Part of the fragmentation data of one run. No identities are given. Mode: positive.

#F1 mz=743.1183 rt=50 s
mz, rel. int.
105.0702, 229
106.0714, 25
122.0971, 136
539.9980, 34
558.0186, 17
622.0277, 999
623.0283, 114

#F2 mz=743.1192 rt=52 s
mz, rel. int.
105.0707, 182
106.0699, 21
122.0969, 133
123.0989, 23
540.0085, 30
622.0275, 999
623.0303, 129
624.0391, 16

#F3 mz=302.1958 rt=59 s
mz, rel. int.
81.0716, 69
82.0745, 40
84.0819, 115
101.0243, 42
102.0913, 999
103.0964, 48
113.0218, 40
123.1154, 338
124.1172, 73
128.1080, 85
138.0914, 43
175.0777, 49
184.1682, 53
203.0217, 54
208.1044, 48
235.1107, 63
302.1919, 178

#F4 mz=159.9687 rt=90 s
mz, rel. int.
72.9359, 49
72.9867, 56
77.0080, 51
89.0398, 133
103.0532, 92
115.0549, 89
116.0507, 129
117.0642, 64
133.1548, 50
143.0735, 211
144.0449, 999
144.0803, 465
146.0637, 49
155.0588, 56

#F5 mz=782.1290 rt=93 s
mz, rel. int.
144.0810, 999
145.0839, 150
146.0871, 22
161.1082, 240
441.5056, 19
622.0273, 153

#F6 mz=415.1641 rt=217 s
mz, rel. int.
153.0229, 29
182.1175, 23
189.0437, 45
191.0352, 17
207.0528, 19
209.0490, 146
209.0777, 22
227.0596, 592
228.0614, 86
245.0699, 999
246.0734, 84
247.0734, 26
263.0807, 938
264.0840, 77
265.0817, 18
281.0936, 77
413.2539, 26
415.1632, 89

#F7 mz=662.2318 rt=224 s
mz, rel. int.
225.0915, 11
249.0912, 26
253.0864, 16
267.1020, 195
268.1052, 36
277.0864, 17
285.1127, 26
295.0970, 999
296.1003, 196
297.1033, 24
313.1078, 121
314.1111, 20

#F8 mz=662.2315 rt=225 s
mz, rel. int.
221.0991, 12
225.0931, 11
249.0913, 23
253.0882, 17
267.1016, 195
268.1052, 34
277.0891, 15
285.1116, 36
295.0966, 999
296.1005, 195
297.1041, 23
313.1068, 125
314.1111, 24

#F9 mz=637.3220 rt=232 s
mz, rel. int.
148.0732, 92
245.1287, 86
287.1399, 690
288.1443, 113
303.1351, 215
305.1494, 770
306.1531, 135
321.1454, 140
343.1665, 383
344.1738, 999
345.1786, 319
346.1824, 77
468.2164, 61
469.2584, 316
470.2664, 287
512.2394, 150
514.2505, 232
637.3231, 491

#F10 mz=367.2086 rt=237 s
mz, rel. int.
91.0540, 58
105.0683, 53
123.0796, 51
131.0844, 56
137.0600, 70
140.0708, 50
147.1187, 55
149.0990, 48
189.1282, 52
196.1009, 47
197.1362, 58
207.0315, 58
237.1124, 62
277.0968, 80
348.2184, 50
365.1902, 136
365.2404, 80
367.2097, 999

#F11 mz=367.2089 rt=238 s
mz, rel. int.
79.0563, 71
84.0816, 62
119.0869, 50
123.0418, 66
149.0593, 50
185.1329, 47
187.1092, 48
225.0445, 50
237.1090, 62
247.0880, 48
277.0962, 60
313.0963, 54
334.1980, 72
349.1935, 62
351.2160, 45
365.1951, 207
365.2383, 47
367.2099, 999

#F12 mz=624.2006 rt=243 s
mz, rel. int.
300.0629, 11
315.0862, 179
316.0893, 35
331.9539, 12
344.1712, 12
393.9697, 23
413.9777, 14
415.9726, 14
455.9866, 22
468.2491, 30
475.9925, 21
477.9889, 36
540.0058, 112
541.0073, 12
558.0161, 29
593.3336, 20
622.0280, 999

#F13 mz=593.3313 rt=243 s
mz, rel. int.
126.0926, 23
166.0862, 20
180.1010, 22
262.1292, 20
271.1426, 24
285.0768, 76
343.1648, 425
344.1731, 999
345.1795, 344
346.1798, 76
365.1919, 21
367.2069, 24
468.2493, 459
469.2561, 302
470.2625, 132
471.2696, 52
591.3168, 27
593.3304, 710

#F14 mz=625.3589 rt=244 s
mz, rel. int.
315.0868, 75
316.0892, 13
331.9539, 18
344.1747, 28
393.9706, 34
415.9702, 17
455.9890, 29
468.2500, 73
469.2548, 26
475.9948, 26
477.9914, 42
540.0051, 110
541.0078, 27
558.0170, 37
593.3340, 51
594.3367, 22
622.0284, 999
623.0317, 243

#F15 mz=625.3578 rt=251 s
mz, rel. int.
331.9541, 14
393.9725, 24
413.9766, 18
415.9723, 16
455.9877, 23
468.2491, 10
475.9919, 20
477.9879, 43
540.0066, 127
541.0105, 23
558.0158, 38
593.3318, 11
622.0285, 999
623.0321, 229

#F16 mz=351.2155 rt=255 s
mz, rel. int.
93.0675, 50
119.0852, 72
121.1035, 52
123.0806, 50
161.1314, 52
175.0754, 73
210.0604, 127
239.0937, 57
305.0946, 126
315.0859, 52
319.0760, 63
331.1074, 119
333.0869, 954
333.2012, 62
334.0890, 396
335.0976, 63
349.1191, 999
351.2120, 237

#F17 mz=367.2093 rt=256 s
mz, rel. int.
83.0878, 51
93.0705, 50
107.0866, 38
120.0796, 36
121.1001, 33
123.0425, 75
123.0788, 37
155.0684, 37
180.1061, 46
237.1099, 62
241.1035, 38
251.1285, 40
277.1389, 40
281.1471, 47
331.0983, 35
347.1821, 35
365.1932, 337
367.2083, 999

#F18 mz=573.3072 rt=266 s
mz, rel. int.
123.0417, 56
148.0765, 88
239.1531, 85
241.1688, 147
243.1878, 278
244.1920, 72
254.1804, 79
255.1862, 999
256.1892, 223
287.1396, 60
389.2441, 162
390.2522, 56
494.3900, 124
512.4062, 92
555.2975, 294
556.2998, 113
571.2883, 49
573.3076, 332

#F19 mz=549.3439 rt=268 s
mz, rel. int.
123.0432, 11
149.0949, 13
180.0457, 11
227.1522, 19
241.1717, 11
255.1213, 12
286.1706, 11
299.1764, 522
300.1833, 999
301.1856, 179
302.1922, 28
424.2597, 121
425.2670, 213
426.2668, 31
546.2620, 13
546.3304, 11
547.3267, 17
549.3446, 333

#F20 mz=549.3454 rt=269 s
mz, rel. int.
84.0788, 37
137.0574, 39
167.0686, 21
177.0522, 20
247.1340, 25
271.0189, 18
271.1475, 35
299.1763, 518
300.1840, 999
301.1865, 241
302.1923, 36
382.2444, 20
424.2587, 139
425.2667, 201
426.2723, 140
427.2844, 42
547.3240, 68
549.3445, 342

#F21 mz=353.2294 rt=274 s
mz, rel. int.
119.0850, 134
131.0833, 71
137.0580, 77
151.0387, 74
164.0449, 76
178.0267, 291
179.0343, 525
208.0374, 97
251.0913, 75
259.1241, 83
269.1142, 186
287.1182, 258
305.1256, 169
310.0476, 143
338.0438, 628
351.1772, 91
351.2154, 667
353.2269, 999

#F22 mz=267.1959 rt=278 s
mz, rel. int.
105.0684, 266
107.0850, 225
121.1016, 294
123.0788, 313
133.1052, 185
147.1161, 247
150.0530, 404
151.0632, 433
179.0946, 594
198.0666, 193
213.0888, 999
226.0631, 414
231.0885, 233
237.0525, 470
251.0939, 226
253.0534, 435
254.0576, 625
255.0625, 268

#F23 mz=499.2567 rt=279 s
mz, rel. int.
107.0862, 22
119.0862, 31
123.0439, 42
181.0841, 35
209.0784, 20
251.0950, 63
252.1002, 22
267.1226, 39
269.1063, 352
270.1089, 52
271.1184, 30
287.1167, 597
288.1212, 80
305.1270, 999
306.1305, 143
307.1300, 25
323.1382, 120
499.2563, 116

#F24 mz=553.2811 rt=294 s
mz, rel. int.
209.0774, 66
250.1788, 48
255.1846, 120
266.1434, 47
267.1505, 81
359.2361, 46
372.2044, 80
386.2227, 84
387.2315, 497
388.2375, 378
389.2358, 101
418.2068, 76
420.2253, 64
432.1946, 289
433.1924, 104
550.4050, 51
551.4122, 41
553.2814, 999

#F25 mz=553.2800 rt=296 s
mz, rel. int.
179.0682, 133
181.0850, 133
195.1012, 118
197.0796, 127
255.1872, 422
267.1108, 120
385.2128, 117
386.2182, 137
387.2299, 541
388.2360, 455
432.1979, 297
433.1971, 183
534.3275, 484
535.2736, 115
535.3259, 354
550.4053, 153
551.3041, 151
553.2823, 999

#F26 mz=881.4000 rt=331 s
mz, rel. int.
123.0825, 14
194.1178, 20
211.0937, 14
295.1458, 11
385.1934, 12
407.1759, 23
415.2140, 14
437.1937, 771
438.1985, 210
439.2061, 47
441.2162, 14
467.1941, 999
468.1972, 301
468.2800, 13
469.1998, 53
470.1916, 11

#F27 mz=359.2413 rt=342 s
mz, rel. int.
93.0709, 62
95.0869, 125
96.9971, 47
119.0854, 45
121.1020, 63
123.0391, 62
133.1012, 49
135.1158, 41
137.0968, 41
145.1013, 55
147.1169, 41
159.1163, 74
173.1337, 49
205.0842, 57
228.1175, 41
261.1814, 52
317.1393, 41
359.2406, 999

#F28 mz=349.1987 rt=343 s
mz, rel. int.
123.0808, 64
349.1987, 999

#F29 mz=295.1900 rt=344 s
mz, rel. int.
81.0713, 100
97.0624, 62
107.0869, 64
109.0638, 146
121.1038, 103
123.0829, 69
133.0983, 71
137.0591, 999
138.0637, 160
149.0955, 85
159.1156, 65
161.0964, 121
163.1126, 82
179.0679, 93
199.1114, 63
237.1084, 65
293.1342, 74
293.1702, 62

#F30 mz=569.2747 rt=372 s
mz, rel. int.
123.0420, 195
137.0587, 80
157.0180, 46
181.0851, 102
189.1255, 42
195.1003, 37
197.0798, 85
211.0932, 55
223.0915, 42
267.1212, 60
295.1481, 51
501.2840, 37
502.3029, 41
549.3167, 41
551.2835, 51
567.2588, 87
567.3602, 44
569.2760, 999

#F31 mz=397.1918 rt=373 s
mz, rel. int.
97.1003, 490
107.0923, 579
115.9608, 388
123.0433, 607
123.0827, 705
147.1171, 415
161.1293, 542
197.1193, 467
205.0872, 439
207.0986, 518
209.0794, 994
237.1113, 388
284.2093, 397
311.1892, 457
337.1816, 714
345.1949, 999
379.3142, 388
395.2544, 383

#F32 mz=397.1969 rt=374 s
mz, rel. int.
67.0551, 53
123.0828, 65
149.1368, 50
159.1156, 40
173.1329, 73
179.0675, 52
193.0810, 60
207.1022, 62
209.0785, 77
215.1848, 40
223.0927, 48
227.1811, 51
337.1779, 82
378.9968, 41
397.2010, 999

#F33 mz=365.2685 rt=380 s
mz, rel. int.
81.0695, 73
95.0847, 55
99.0459, 53
123.0427, 79
123.0799, 64
133.0988, 94
149.1322, 96
152.0831, 65
157.1015, 66
159.1192, 71
165.0865, 59
188.1577, 56
197.1313, 52
347.2610, 229
348.2615, 68
363.1811, 80
363.2609, 58
365.2667, 999

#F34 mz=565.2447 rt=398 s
mz, rel. int.
137.0555, 23
191.1085, 19
193.0836, 24
209.0823, 22
251.1240, 29
277.1376, 17
337.2007, 17
339.2155, 24
493.2680, 30
506.2351, 33
507.2367, 28
521.2544, 28
531.2469, 25
537.2534, 36
543.3010, 24
565.2452, 999

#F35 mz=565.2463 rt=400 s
mz, rel. int.
123.0407, 51
177.0955, 40
183.0644, 37
205.0436, 43
211.0956, 82
233.1188, 38
261.1161, 37
261.1844, 38
265.1035, 66
381.1916, 39
459.2264, 38
479.2443, 96
507.2379, 39
523.2679, 56
531.2319, 37
537.2567, 46
563.3536, 51
565.2473, 999

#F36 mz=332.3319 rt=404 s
mz, rel. int.
91.0549, 999
92.0569, 81
240.2708, 941
241.2720, 188
277.1359, 42
332.3311, 639

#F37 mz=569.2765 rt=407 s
mz, rel. int.
123.0432, 68
164.9183, 26
179.1057, 29
197.0782, 37
223.0908, 38
253.1045, 24
267.1252, 23
293.1399, 37
441.2532, 23
451.2394, 29
478.2457, 50
479.2444, 127
480.2563, 45
523.2813, 52
551.2634, 93
567.2579, 46
567.3504, 37
569.2744, 999

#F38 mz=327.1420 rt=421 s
mz, rel. int.
97.0647, 172
123.0437, 225
149.1341, 172
184.2056, 201
186.2207, 999
197.0798, 261
255.1177, 145

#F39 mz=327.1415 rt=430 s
mz, rel. int.
121.0630, 118
123.0436, 161
123.0804, 115
133.0997, 83
141.0514, 79
183.0626, 113
186.2228, 999
187.2285, 122
195.0977, 126
197.0803, 91
237.1129, 127

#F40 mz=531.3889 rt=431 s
mz, rel. int.
123.0404, 109
123.0810, 66
125.1000, 44
137.0576, 50
165.0540, 52
179.1039, 45
181.0824, 46
195.1060, 50
197.0813, 53
209.0747, 52
237.1128, 69
255.1206, 96
271.1135, 50
285.1329, 48
307.1590, 54
325.1644, 66
531.3893, 999

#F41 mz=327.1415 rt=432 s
mz, rel. int.
95.0170, 356
109.1024, 250
121.0630, 387
121.1016, 305
123.0422, 999
139.0054, 320
165.0471, 244
183.0622, 402
186.2222, 798
197.0804, 262
237.1099, 338
255.1203, 356
267.1194, 338
303.1869, 302

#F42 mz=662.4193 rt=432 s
mz, rel. int.
123.0422, 51
179.0660, 32
209.0771, 33
222.1099, 63
309.1574, 33
329.1560, 39
363.1830, 42
462.2666, 62
476.2696, 144
477.2678, 32
480.3064, 34
534.3125, 49
548.3353, 83
589.3566, 513
590.3641, 194
633.4343, 33
659.4183, 42
662.4199, 999

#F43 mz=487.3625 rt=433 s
mz, rel. int.
111.0816, 63
123.0422, 110
133.1018, 204
137.0547, 62
149.0969, 114
177.0867, 77
181.0834, 129
195.0990, 52
255.1075, 66
485.2884, 56
485.3622, 75
487.3597, 999

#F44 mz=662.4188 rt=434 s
mz, rel. int.
123.0412, 34
150.0533, 29
222.1110, 31
271.1154, 30
277.1543, 27
377.2058, 46
462.2559, 68
463.2635, 31
476.2751, 192
477.2762, 56
534.3158, 61
548.3367, 60
549.3344, 35
589.3567, 415
590.3602, 132
591.3619, 42
660.4332, 28
662.4177, 999

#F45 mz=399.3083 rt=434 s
mz, rel. int.
123.0426, 146
123.1157, 45
137.0584, 88
161.1301, 47
179.0687, 53
197.0820, 58
209.0784, 111
239.0885, 47
251.0843, 55
251.1230, 47
340.3625, 91
399.3078, 999

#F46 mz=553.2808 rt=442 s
mz, rel. int.
123.0423, 57
137.0575, 52
165.0919, 56
177.0915, 60
209.0762, 55
237.1086, 90
307.1926, 54
369.1811, 65
451.2522, 53
478.2357, 131
479.2403, 62
491.2413, 56
495.2381, 56
523.2622, 60
525.2849, 131
535.2761, 173
551.2644, 652
553.2805, 999

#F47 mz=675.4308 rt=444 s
mz, rel. int.
168.0985, 20
181.0808, 19
183.0633, 21
197.0805, 37
222.1142, 32
223.0973, 21
311.1388, 16
329.1554, 20
349.2097, 15
350.2087, 17
476.2737, 35
477.2525, 18
490.2840, 19
548.3210, 23
603.3776, 113
604.3708, 40
605.3860, 20
675.4321, 999

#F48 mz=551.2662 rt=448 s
mz, rel. int.
97.0658, 43
123.0419, 91
177.0864, 42
181.0864, 50
193.0857, 40
197.0762, 49
255.1167, 53
267.1201, 47
309.1348, 70
435.2219, 48
495.2389, 44
495.2797, 108
496.2776, 45
523.2685, 286
524.2698, 109
549.2560, 94
549.3310, 36
551.2656, 999

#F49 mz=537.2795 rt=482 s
mz, rel. int.
123.0423, 60
137.0571, 24
179.0685, 25
193.0829, 27
195.0967, 21
209.0792, 21
211.0928, 25
223.0628, 28
267.1160, 28
285.0089, 32
355.0648, 48
356.0710, 32
437.2676, 38
508.2495, 29
509.2874, 125
510.2870, 28
535.2733, 315
537.2850, 999

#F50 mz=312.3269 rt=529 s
mz, rel. int.
88.0766, 65
95.0893, 21
102.0919, 55
116.1050, 20
121.0628, 46
121.1004, 42
123.0413, 61
123.1180, 19
128.1064, 18
179.0668, 24
181.0818, 103
183.0646, 57
184.8864, 22
186.1869, 22
228.2379, 20
312.3259, 999

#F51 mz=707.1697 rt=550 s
mz, rel. int.
123.0411, 119
137.0572, 74
164.0773, 49
179.1031, 46
181.0877, 98
193.0828, 44
195.0989, 75
197.0781, 88
211.0912, 82
239.0891, 52
255.1203, 57
267.1149, 48
295.1496, 54
327.1384, 46
329.1597, 95
369.1878, 48
403.1797, 45
707.1705, 999

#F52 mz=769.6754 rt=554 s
mz, rel. int.
137.0578, 83
179.0014, 137
180.9814, 96
181.0839, 94
194.9971, 159
197.0108, 148
197.0792, 70
198.0172, 87
209.0791, 72
210.9908, 83
213.0065, 171
214.9860, 113
229.0012, 329
237.1089, 97
247.0094, 124
281.1316, 70
435.2814, 90
769.6760, 999

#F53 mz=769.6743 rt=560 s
mz, rel. int.
123.0423, 86
179.0030, 181
194.9951, 180
197.0114, 180
198.9897, 136
209.0734, 92
210.9902, 157
213.0056, 278
223.0949, 95
229.0008, 249
232.9960, 82
237.1086, 193
247.0133, 145
255.1224, 89
281.1044, 141
369.1913, 87
435.2816, 138
769.6743, 999

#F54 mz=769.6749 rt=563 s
mz, rel. int.
123.0417, 215
137.0557, 114
164.9833, 86
179.0002, 136
181.0818, 112
183.0630, 72
194.9972, 135
196.9790, 62
197.0123, 158
198.9899, 65
213.0069, 214
214.9889, 125
229.0043, 176
232.9993, 91
237.1086, 79
247.0116, 72
767.4352, 62
769.6746, 999

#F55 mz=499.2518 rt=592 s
mz, rel. int.
123.0419, 999
137.0569, 422
179.0699, 269
179.1056, 330
181.0837, 730
183.0627, 262
195.0995, 339
197.0779, 478
209.0770, 398
223.0941, 286
235.1312, 396
237.1089, 641
251.1254, 403
255.1218, 538
295.1513, 445
311.1447, 245
369.1859, 309
499.2588, 267

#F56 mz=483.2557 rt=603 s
mz, rel. int.
123.0423, 999
137.0575, 319
165.0522, 224
179.0688, 341
179.1041, 329
181.0838, 612
193.0834, 495
195.0990, 344
197.0786, 359
209.0792, 438
223.0955, 415
235.1317, 252
237.1104, 841
251.1248, 225
255.1192, 326
295.1499, 406
353.1946, 295
481.2749, 236

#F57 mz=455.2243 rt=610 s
mz, rel. int.
121.0627, 315
123.0413, 999
137.0582, 332
179.0677, 238
181.0833, 494
183.0635, 215
193.0845, 324
195.1005, 208
197.0781, 303
209.0782, 576
235.1301, 236
237.1111, 262
251.1280, 288
255.1204, 358
267.1217, 286
295.1528, 257
325.1636, 207
455.2234, 166

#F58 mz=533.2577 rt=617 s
mz, rel. int.
123.0431, 909
137.0574, 493
179.0686, 242
181.0837, 233
183.0640, 323
195.0974, 364
197.0782, 455
209.0794, 163
211.0948, 188
237.1133, 313
251.1261, 228
255.1223, 562
267.1191, 165
269.1350, 167
329.1629, 181
531.2822, 229
531.3883, 173
531.4840, 999

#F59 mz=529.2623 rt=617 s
mz, rel. int.
121.0625, 211
123.0416, 999
137.0574, 559
179.0666, 211
181.0842, 428
183.0628, 190
193.0846, 299
195.1003, 297
197.0778, 429
209.0788, 504
211.0941, 328
237.1087, 372
253.1067, 180
255.1217, 333
267.1214, 271
283.1158, 260
325.1643, 184
339.1796, 206

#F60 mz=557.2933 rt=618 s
mz, rel. int.
123.0413, 999
137.0566, 324
179.0670, 362
181.0827, 618
195.0998, 572
197.0810, 497
209.0782, 469
223.0898, 281
235.1302, 397
237.1094, 515
253.1050, 276
255.1211, 436
293.1710, 266
295.1523, 435
311.1461, 270
313.1623, 472
555.2872, 278
557.2935, 487

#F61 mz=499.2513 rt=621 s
mz, rel. int.
123.0414, 999
137.0572, 382
158.9651, 232
177.0884, 295
179.0688, 254
181.0841, 706
195.0984, 418
197.0795, 315
223.0937, 281
235.1317, 263
237.1107, 616
239.0909, 236
251.1265, 232
253.1407, 220
255.1199, 480
295.1535, 302
309.1674, 351
311.1447, 237

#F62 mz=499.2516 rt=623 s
mz, rel. int.
121.0629, 241
123.0421, 999
137.0575, 463
177.0896, 349
179.0676, 274
179.1029, 210
181.0836, 650
183.0633, 213
195.0999, 323
197.0787, 297
209.0818, 235
223.0930, 267
235.1299, 439
237.1113, 514
251.1254, 341
253.1076, 279
255.1210, 496
295.1499, 355

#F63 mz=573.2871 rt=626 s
mz, rel. int.
123.0418, 999
137.0581, 415
181.0841, 704
183.0622, 264
195.0999, 416
197.0785, 606
209.0768, 239
211.0930, 236
237.1089, 481
253.1443, 248
255.1201, 584
267.1159, 257
269.1367, 301
295.1521, 406
311.1447, 368
313.1614, 345
329.1578, 497
571.2711, 260

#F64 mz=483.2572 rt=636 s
mz, rel. int.
123.0421, 837
137.0573, 358
163.0732, 268
179.0665, 329
181.0838, 756
183.0627, 308
193.0828, 279
195.0992, 603
197.0787, 356
209.0793, 476
223.0963, 332
235.1315, 370
237.1104, 999
255.1211, 375
295.1513, 566
353.1934, 291
481.2674, 373
483.2568, 469

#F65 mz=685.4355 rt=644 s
mz, rel. int.
123.0412, 40
137.0580, 34
181.0839, 31
183.0652, 17
197.0771, 25
209.0765, 16
226.9524, 18
237.1093, 30
255.1207, 35
323.1479, 25
329.1563, 28
341.1564, 19
369.1909, 26
381.1899, 19
385.1837, 22
683.3392, 16
683.4328, 18
685.4350, 999

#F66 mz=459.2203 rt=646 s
mz, rel. int.
121.0623, 190
123.0427, 999
137.0588, 535
138.0637, 278
165.0529, 296
179.0685, 204
181.0839, 471
183.0648, 544
193.0844, 231
195.0982, 222
197.0787, 606
237.1096, 300
253.1395, 159
255.1200, 760
267.1205, 175
269.1373, 651
329.1562, 292
459.2155, 180

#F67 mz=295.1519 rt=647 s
mz, rel. int.
90.9780, 495
123.0432, 444
158.9634, 199
163.0751, 147
179.0676, 599
181.0848, 153
183.0631, 114
195.0980, 214
221.1163, 171
223.0951, 106
235.0953, 122
235.1320, 388
237.1113, 999
238.1129, 165
249.1119, 105
293.1346, 397
293.1703, 269
295.1485, 302

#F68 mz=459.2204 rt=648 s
mz, rel. int.
121.0616, 411
123.0416, 961
137.0576, 823
138.0659, 309
165.0526, 243
179.0698, 283
181.0830, 734
183.0639, 687
193.0835, 246
195.0993, 280
197.0782, 697
223.0945, 258
237.1119, 204
251.1303, 204
253.1404, 226
255.1200, 999
269.1357, 696
329.1564, 631

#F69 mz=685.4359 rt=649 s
mz, rel. int.
123.0421, 12
137.0568, 9
181.0845, 10
183.0629, 5
195.0992, 6
197.0768, 6
237.1077, 5
255.1199, 10
329.1592, 8
369.1878, 6
685.4360, 999

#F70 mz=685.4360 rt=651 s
mz, rel. int.
123.0417, 12
137.0565, 8
179.0697, 5
181.0830, 7
195.0990, 5
197.0791, 9
209.0793, 8
226.9524, 5
237.1085, 7
255.1193, 11
267.1218, 5
325.1620, 6
329.1594, 10
341.1565, 7
369.1899, 6
381.1879, 8
385.1834, 8
685.4360, 999

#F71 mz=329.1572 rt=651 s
mz, rel. int.
121.0624, 199
123.0423, 430
125.0218, 102
132.9917, 150
137.0581, 158
138.0663, 146
139.0745, 75
165.0518, 133
181.0829, 271
183.0627, 576
193.0811, 74
197.0799, 282
237.1074, 134
239.0908, 111
255.1202, 999
327.1716, 102
327.2157, 97
329.1581, 282

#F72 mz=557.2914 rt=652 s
mz, rel. int.
123.0420, 802
137.0579, 298
181.0836, 999
195.0980, 380
197.0798, 403
209.0793, 263
221.1162, 218
223.0930, 251
226.9516, 230
235.1289, 300
237.1101, 356
255.1214, 267
295.1525, 311
311.1476, 261
313.1610, 257
329.1614, 217
555.2800, 206
557.2901, 230

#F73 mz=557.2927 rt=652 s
mz, rel. int.
123.0414, 774
137.0571, 422
181.0830, 999
183.0620, 307
193.0836, 261
195.0991, 460
197.0784, 303
209.0781, 362
223.0955, 372
226.9520, 251
237.1109, 448
251.1257, 265
253.1402, 242
255.1182, 334
295.1518, 280
309.1657, 274
311.1460, 447
557.2936, 303

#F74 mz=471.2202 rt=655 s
mz, rel. int.
123.0422, 999
137.0559, 417
181.0833, 412
193.0844, 339
195.1008, 331
197.0795, 295
207.0987, 181
209.0788, 703
211.0937, 199
223.0940, 233
237.1098, 194
251.1228, 148
255.1215, 345
267.1206, 261
281.1399, 159
311.1425, 159
341.1516, 158
471.2211, 232

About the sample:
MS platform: maXis
Study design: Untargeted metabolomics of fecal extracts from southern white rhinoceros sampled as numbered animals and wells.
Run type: pooled QC
Method: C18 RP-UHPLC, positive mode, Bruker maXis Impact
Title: SD Zoo - TheWilds - Maxis
Tags: Rhino, fecal
